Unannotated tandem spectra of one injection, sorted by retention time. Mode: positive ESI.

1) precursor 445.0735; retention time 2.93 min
peak(147.120, 4)
peak(151.072, 4)
peak(151.099, 9)
peak(152.095, 3)
peak(182.062, 100)
peak(183.064, 13)
peak(184.046, 3)
peak(215.082, 3)
peak(285.142, 8)
peak(300.168, 11)
peak(301.138, 6)
peak(305.978, 4)
peak(331.139, 6)
peak(348.813, 3)
peak(365.117, 43)
peak(366.134, 11)
peak(367.116, 4)
peak(368.118, 3)
peak(382.973, 3)
peak(387.188, 3)
peak(398.912, 4)
peak(404.911, 3)

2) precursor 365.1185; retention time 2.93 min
peak(122.101, 28)
peak(123.074, 65)
peak(136.078, 29)
peak(147.102, 34)
peak(151.103, 56)
peak(171.072, 26)
peak(171.104, 33)
peak(175.030, 29)
peak(182.054, 100)
peak(203.059, 27)
peak(217.040, 25)
peak(267.219, 24)
peak(274.057, 34)
peak(283.006, 26)
peak(283.915, 53)
peak(300.087, 41)
peak(300.163, 24)
peak(305.252, 29)
peak(323.130, 38)
peak(341.247, 29)
peak(342.028, 26)
peak(354.893, 28)

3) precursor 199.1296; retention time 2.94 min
peak(77.040, 12)
peak(106.987, 9)
peak(121.096, 12)
peak(138.063, 8)
peak(140.069, 11)
peak(140.959, 8)
peak(152.985, 8)
peak(169.901, 7)
peak(181.100, 6)
peak(182.956, 9)
peak(192.997, 10)
peak(199.128, 100)

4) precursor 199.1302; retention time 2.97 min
peak(76.034, 6)
peak(128.947, 9)
peak(129.948, 9)
peak(132.084, 6)
peak(133.965, 7)
peak(139.076, 6)
peak(146.963, 7)
peak(158.001, 4)
peak(159.960, 6)
peak(163.968, 7)
peak(166.075, 7)
peak(167.058, 5)
peak(176.011, 10)
peak(176.976, 9)
peak(177.016, 7)
peak(199.130, 100)

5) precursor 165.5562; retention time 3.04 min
peak(84.954, 100)
peak(125.054, 26)
peak(126.061, 21)
peak(139.023, 17)
peak(140.061, 32)
peak(147.086, 23)
peak(154.050, 23)
peak(155.044, 19)
peak(162.006, 16)

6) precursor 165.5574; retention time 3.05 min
peak(84.956, 100)
peak(117.060, 92)
peak(126.063, 57)
peak(127.065, 35)
peak(138.074, 80)
peak(141.980, 57)
peak(143.997, 59)
peak(149.025, 39)
peak(156.051, 67)
peak(162.013, 43)
peak(164.028, 80)

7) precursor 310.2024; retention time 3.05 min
peak(85.023, 47)
peak(87.025, 8)
peak(98.972, 9)
peak(108.077, 8)
peak(116.991, 9)
peak(122.100, 11)
peak(123.113, 8)
peak(131.089, 10)
peak(144.101, 9)
peak(147.104, 12)
peak(151.110, 8)
peak(157.046, 19)
peak(176.979, 11)
peak(188.923, 10)
peak(246.009, 11)
peak(249.098, 7)
peak(251.122, 30)
peak(288.011, 9)
peak(291.029, 8)
peak(299.110, 8)
peak(308.120, 15)
peak(310.204, 100)

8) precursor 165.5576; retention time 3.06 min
peak(84.955, 86)
peak(103.031, 59)
peak(125.052, 38)
peak(126.060, 100)
peak(140.051, 36)
peak(143.989, 30)
peak(155.048, 55)
peak(160.045, 41)

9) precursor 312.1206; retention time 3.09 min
peak(81.067, 6)
peak(85.021, 8)
peak(85.032, 6)
peak(88.948, 4)
peak(95.080, 6)
peak(101.095, 4)
peak(105.029, 6)
peak(149.056, 28)
peak(204.043, 4)
peak(229.056, 5)
peak(230.070, 4)
peak(247.153, 5)
peak(251.132, 8)
peak(252.014, 4)
peak(253.141, 4)
peak(271.203, 4)
peak(273.095, 6)
peak(278.148, 4)
peak(278.190, 6)
peak(287.068, 6)
peak(310.203, 36)
peak(312.122, 100)

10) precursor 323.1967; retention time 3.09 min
peak(95.043, 5)
peak(166.865, 5)
peak(189.012, 6)
peak(202.915, 5)
peak(213.125, 18)
peak(227.140, 15)
peak(227.159, 12)
peak(233.118, 12)
peak(234.172, 6)
peak(235.971, 6)
peak(241.157, 10)
peak(264.905, 5)
peak(265.978, 8)
peak(277.902, 7)
peak(304.984, 6)
peak(305.190, 5)
peak(307.183, 15)
peak(323.201, 100)

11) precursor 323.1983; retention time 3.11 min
peak(75.100, 9)
peak(165.086, 7)
peak(166.077, 6)
peak(180.099, 8)
peak(184.829, 5)
peak(202.994, 5)
peak(213.126, 9)
peak(227.139, 6)
peak(253.940, 5)
peak(256.973, 5)
peak(257.028, 6)
peak(268.982, 10)
peak(287.218, 9)
peak(288.224, 5)
peak(316.854, 8)
peak(321.134, 7)
peak(323.196, 100)

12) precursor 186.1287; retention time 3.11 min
peak(75.025, 8)
peak(84.953, 5)
peak(89.038, 5)
peak(103.050, 6)
peak(115.960, 5)
peak(123.938, 5)
peak(126.077, 5)
peak(133.062, 6)
peak(135.080, 4)
peak(145.101, 19)
peak(161.970, 5)
peak(163.113, 100)
peak(163.986, 4)
peak(164.063, 5)
peak(164.138, 7)
peak(181.003, 5)
peak(181.126, 26)
peak(186.128, 20)

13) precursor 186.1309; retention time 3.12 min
peak(93.032, 10)
peak(117.975, 6)
peak(127.093, 27)
peak(130.092, 10)
peak(131.081, 10)
peak(144.999, 8)
peak(145.114, 6)
peak(158.955, 8)
peak(159.968, 5)
peak(161.975, 8)
peak(163.011, 10)
peak(163.113, 100)
peak(163.941, 7)
peak(165.113, 10)
peak(167.071, 11)
peak(181.125, 11)
peak(182.026, 8)
peak(182.125, 13)

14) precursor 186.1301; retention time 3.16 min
peak(75.019, 4)
peak(99.060, 5)
peak(120.954, 4)
peak(127.091, 10)
peak(128.086, 5)
peak(135.084, 5)
peak(136.967, 7)
peak(144.990, 17)
peak(145.105, 29)
peak(161.102, 10)
peak(163.003, 5)
peak(163.059, 5)
peak(163.112, 100)
peak(163.142, 6)
peak(163.947, 7)
peak(165.109, 8)
peak(169.089, 6)
peak(172.046, 7)
peak(181.128, 19)
peak(186.129, 25)

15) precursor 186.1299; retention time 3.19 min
peak(75.030, 8)
peak(97.044, 7)
peak(116.986, 9)
peak(127.089, 27)
peak(128.947, 5)
peak(138.040, 9)
peak(144.932, 5)
peak(144.991, 7)
peak(145.102, 5)
peak(162.997, 5)
peak(163.115, 100)
peak(164.119, 13)
peak(181.013, 7)
peak(181.124, 25)
peak(186.130, 31)

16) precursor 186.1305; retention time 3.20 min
peak(83.080, 5)
peak(84.955, 8)
peak(93.033, 6)
peak(95.008, 6)
peak(118.940, 7)
peak(120.954, 4)
peak(124.987, 5)
peak(127.091, 21)
peak(128.947, 3)
peak(133.979, 5)
peak(145.053, 5)
peak(145.102, 19)
peak(162.999, 5)
peak(163.113, 100)
peak(165.102, 5)
peak(176.031, 4)
peak(178.956, 5)
peak(181.086, 4)
peak(181.124, 36)
peak(181.948, 5)
peak(182.127, 4)
peak(182.948, 5)

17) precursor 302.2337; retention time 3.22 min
peak(85.023, 12)
peak(144.098, 6)
peak(159.137, 6)
peak(172.003, 8)
peak(194.936, 5)
peak(212.947, 6)
peak(214.039, 7)
peak(217.953, 4)
peak(241.018, 5)
peak(243.027, 5)
peak(243.158, 40)
peak(244.165, 17)
peak(256.880, 7)
peak(266.998, 4)
peak(269.065, 8)
peak(273.076, 6)
peak(280.948, 5)
peak(281.053, 6)
peak(289.034, 7)
peak(302.236, 100)

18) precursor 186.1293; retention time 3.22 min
peak(75.024, 5)
peak(89.039, 5)
peak(93.020, 6)
peak(98.984, 11)
peak(115.056, 6)
peak(127.091, 19)
peak(129.042, 4)
peak(145.100, 12)
peak(146.100, 5)
peak(163.112, 100)
peak(163.934, 5)
peak(164.120, 5)
peak(164.972, 5)
peak(175.063, 5)
peak(179.961, 5)
peak(181.124, 27)
peak(181.943, 4)
peak(186.127, 27)

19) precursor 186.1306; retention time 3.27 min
peak(75.020, 11)
peak(103.058, 5)
peak(127.093, 9)
peak(128.091, 6)
peak(143.994, 5)
peak(144.992, 6)
peak(145.100, 22)
peak(145.917, 4)
peak(146.101, 5)
peak(163.113, 100)
peak(164.112, 9)
peak(168.995, 4)
peak(175.003, 8)
peak(181.105, 4)
peak(181.124, 16)
peak(181.947, 5)
peak(186.130, 9)

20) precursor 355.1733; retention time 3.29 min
peak(83.075, 2)
peak(84.082, 3)
peak(157.014, 5)
peak(162.071, 2)
peak(162.996, 4)
peak(180.098, 2)
peak(181.012, 4)
peak(199.021, 55)
peak(201.020, 2)
peak(217.032, 23)
peak(234.091, 2)
peak(240.037, 2)
peak(263.023, 3)
peak(267.163, 2)
peak(276.044, 2)
peak(297.244, 2)
peak(298.105, 2)
peak(317.000, 2)
peak(331.298, 2)
peak(349.007, 2)
peak(353.201, 2)
peak(355.176, 100)

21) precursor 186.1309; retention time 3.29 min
peak(84.949, 8)
peak(89.037, 11)
peak(93.033, 6)
peak(99.060, 7)
peak(127.067, 5)
peak(127.092, 31)
peak(145.099, 21)
peak(158.025, 8)
peak(163.001, 22)
peak(163.086, 6)
peak(163.113, 100)
peak(164.119, 12)
peak(181.124, 52)
peak(182.074, 10)
peak(186.134, 25)

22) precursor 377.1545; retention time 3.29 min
peak(144.974, 7)
peak(148.945, 5)
peak(148.976, 5)
peak(149.058, 14)
peak(202.993, 5)
peak(221.008, 4)
peak(239.012, 7)
peak(265.048, 6)
peak(300.152, 9)
peak(318.020, 8)
peak(375.207, 5)
peak(377.155, 100)

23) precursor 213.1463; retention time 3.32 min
peak(144.003, 9)
peak(147.942, 7)
peak(152.929, 8)
peak(167.051, 11)
peak(170.944, 7)
peak(177.020, 7)
peak(188.951, 5)
peak(190.980, 10)
peak(193.158, 9)
peak(195.123, 7)
peak(213.145, 100)

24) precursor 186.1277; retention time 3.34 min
peak(84.955, 8)
peak(89.042, 5)
peak(93.024, 7)
peak(99.060, 9)
peak(113.023, 6)
peak(115.962, 5)
peak(127.089, 22)
peak(128.934, 8)
peak(128.955, 6)
peak(144.989, 9)
peak(145.088, 12)
peak(154.992, 4)
peak(161.967, 5)
peak(162.993, 4)
peak(163.114, 100)
peak(163.930, 8)
peak(164.115, 10)
peak(164.959, 5)
peak(169.127, 5)
peak(181.124, 18)
peak(181.950, 7)
peak(186.130, 5)

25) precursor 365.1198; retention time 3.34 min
peak(97.090, 37)
peak(141.053, 37)
peak(192.889, 30)
peak(209.835, 32)
peak(255.096, 33)
peak(256.878, 38)
peak(258.974, 33)
peak(259.881, 38)
peak(266.705, 40)
peak(270.919, 48)
peak(284.007, 30)
peak(286.150, 100)
peak(292.902, 30)
peak(295.000, 38)
peak(301.923, 32)
peak(312.994, 42)
peak(331.187, 30)
peak(336.846, 30)
peak(338.103, 45)
peak(344.941, 33)
peak(348.211, 38)
peak(361.896, 40)

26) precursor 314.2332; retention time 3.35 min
peak(85.028, 7)
peak(86.030, 5)
peak(105.023, 4)
peak(149.057, 100)
peak(150.038, 4)
peak(150.060, 13)
peak(151.068, 3)
peak(153.124, 4)
peak(190.979, 3)
peak(218.872, 4)
peak(245.051, 3)
peak(255.018, 3)
peak(255.096, 4)
peak(255.156, 19)
peak(255.187, 5)
peak(256.157, 4)
peak(273.067, 4)
peak(282.116, 3)
peak(285.100, 3)
peak(290.914, 4)
peak(295.201, 3)
peak(314.236, 65)

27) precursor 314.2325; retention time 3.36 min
peak(106.036, 5)
peak(135.112, 6)
peak(149.058, 100)
peak(150.059, 10)
peak(194.994, 5)
peak(213.003, 5)
peak(245.083, 8)
peak(250.012, 8)
peak(252.894, 5)
peak(255.008, 4)
peak(255.042, 7)
peak(256.159, 10)
peak(260.020, 6)
peak(271.215, 4)
peak(273.089, 4)
peak(284.203, 8)
peak(292.951, 15)
peak(293.018, 8)
peak(295.163, 4)
peak(297.045, 5)
peak(299.197, 5)
peak(314.235, 79)

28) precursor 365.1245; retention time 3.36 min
peak(99.104, 59)
peak(101.055, 71)
peak(117.085, 62)
peak(208.991, 82)
peak(225.024, 56)
peak(251.961, 71)
peak(280.995, 68)
peak(285.161, 76)
peak(286.149, 50)
peak(287.912, 88)
peak(303.072, 50)
peak(330.997, 100)
peak(334.093, 74)
peak(340.904, 47)
peak(348.937, 56)

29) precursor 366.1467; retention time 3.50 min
peak(80.942, 52)
peak(164.990, 100)
peak(186.996, 55)
peak(225.104, 64)
peak(261.857, 57)
peak(265.044, 39)
peak(275.128, 73)
peak(285.001, 80)
peak(292.923, 61)
peak(305.021, 39)
peak(322.671, 64)
peak(348.012, 73)
peak(364.178, 43)

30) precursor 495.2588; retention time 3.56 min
peak(109.095, 3)
peak(123.108, 3)
peak(249.148, 3)
peak(249.190, 3)
peak(273.227, 27)
peak(280.229, 3)
peak(283.032, 5)
peak(286.032, 5)
peak(301.216, 11)
peak(302.075, 4)
peak(310.964, 3)
peak(319.229, 100)
peak(320.233, 26)
peak(322.242, 3)
peak(332.706, 3)
peak(337.237, 10)
peak(383.907, 3)
peak(405.021, 3)
peak(459.026, 4)
peak(465.062, 3)
peak(469.006, 3)
peak(477.222, 4)

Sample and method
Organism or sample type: Homo sapiens
Acquired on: maXis
Study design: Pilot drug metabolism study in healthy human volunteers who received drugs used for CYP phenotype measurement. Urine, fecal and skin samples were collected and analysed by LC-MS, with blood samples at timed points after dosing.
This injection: clinical group: healthy; material: urine
Title: DrugMetabolism
Keywords: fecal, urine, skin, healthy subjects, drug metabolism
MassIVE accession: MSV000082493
